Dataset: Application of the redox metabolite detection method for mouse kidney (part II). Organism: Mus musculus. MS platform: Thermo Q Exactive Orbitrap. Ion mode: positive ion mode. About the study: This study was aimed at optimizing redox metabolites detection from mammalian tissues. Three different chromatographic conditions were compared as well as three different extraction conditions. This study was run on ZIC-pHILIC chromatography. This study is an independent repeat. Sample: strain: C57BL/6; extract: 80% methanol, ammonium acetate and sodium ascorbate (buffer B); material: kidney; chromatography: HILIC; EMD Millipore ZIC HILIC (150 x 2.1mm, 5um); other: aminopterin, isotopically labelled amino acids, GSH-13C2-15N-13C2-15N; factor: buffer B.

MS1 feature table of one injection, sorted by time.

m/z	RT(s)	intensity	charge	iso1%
172.980	437	1.2e5	-	-
254.971	437	9.5e4	-	-
279.006	437	7.2e4	-	-
256.962	437	4.5e4	-	-
206.955	437	4.2e4	-	-
457.112	438	1.0e5	-	-
116.066	438	7.6e4	-	-
166.086	438	6.9e4	-	-
122.080	438	4.6e4	-	-
260.197	438	4.6e4	-	-
328.978	438	4.4e4	-	-
323.058	438	4.1e4	-	-
349.088	438	4.1e4	-	-
620.437	438	4.0e4	-	-
224.186	438	4.0e4	-	-
457.159	438	3.6e4	-	-
194.154	438	3.4e4	-	-
150.998	440	4.1e5	-	-
416.146	440	1.3e5	-	-
314.161	440	5.4e4	-	-
146.118	441	4.7e4	-	-
91.054	441	4.0e4	-	-
147.081	441	3.8e4	-	-
192.123	443	2.6e5	-	-
121.088	443	5.6e4	-	-
235.038	443	4.6e4	-	-
376.085	443	4.0e4	-	-
220.178	444	4.5e4	-	-
206.102	444	4.3e4	-	-
234.149	444	4.2e4	-	-
129.066	444	3.7e4	-	-
70.065	446	3.7e5	-	-
75.076	446	2.3e5	-	-
206.045	446	2.2e5	-	-
250.051	446	1.6e5	-	-
304.150	446	1.5e5	-	-
90.091	446	1.3e5	-	-
291.105	446	1.1e5	-	-
117.068	446	8.0e4	-	-
276.126	446	7.7e4	-	-
225.087	446	6.1e4	-	-
203.139	446	5.4e4	-	-
252.071	446	5.3e4	-	-
109.101	446	4.9e4	-	-
159.065	446	4.9e4	-	-
174.112	446	4.2e4	-	-
369.114	446	4.1e4	-	-
211.180	446	4.1e4	-	-
327.158	446	3.8e4	-	-
176.128	446	3.5e4	-	-
326.132	446	3.5e4	-	-
247.092	447	4.1e5	1	12
121.081	447	3.4e5	-	-
588.111	447	1.5e5	-	-
153.041	447	1.5e5	-	-
257.027	447	1.3e5	-	-
90.055	447	1.3e5	-	-
178.119	447	9.8e4	-	-
269.074	447	8.7e4	-	-
158.100	447	6.5e4	-	-
130.068	447	6.4e4	-	-
160.035	447	4.8e4	-	-
323.039	447	4.3e4	-	-
199.123	447	4.1e4	-	-
220.199	447	3.6e4	-	-
305.251	447	3.5e4	-	-
307.065	449	2.6e5	-	-
235.169	449	1.3e5	-	-
144.927	449	1.1e5	-	-
330.141	449	1.1e5	-	-
116.067	449	9.8e4	-	-
147.044	449	9.7e4	-	-
239.128	449	5.3e4	-	-
152.071	449	4.3e4	-	-
173.154	449	4.3e4	-	-
134.081	449	4.1e4	-	-
186.185	449	3.9e4	-	-
198.089	450	3.2e5	-	-
174.085	450	3.0e5	-	-
145.100	450	2.1e5	-	-
156.077	450	8.2e4	-	-
119.049	450	6.6e4	-	-
316.188	450	5.6e4	-	-
493.350	450	4.9e4	-	-
100.024	450	4.2e4	-	-
121.065	450	4.2e4	-	-
279.031	450	4.0e4	-	-
330.337	450	3.8e4	-	-
251.988	450	3.5e4	-	-
236.014	452	2.9e5	-	-
285.083	452	1.9e5	-	-
123.044	452	1.5e5	-	-
226.045	452	1.2e5	-	-
211.105	452	9.6e4	-	-
236.072	452	9.0e4	-	-
302.160	452	8.6e4	-	-
214.032	452	8.0e4	-	-
293.135	452	7.2e4	-	-
248.027	452	6.3e4	-	-
521.382	452	5.3e4	-	-
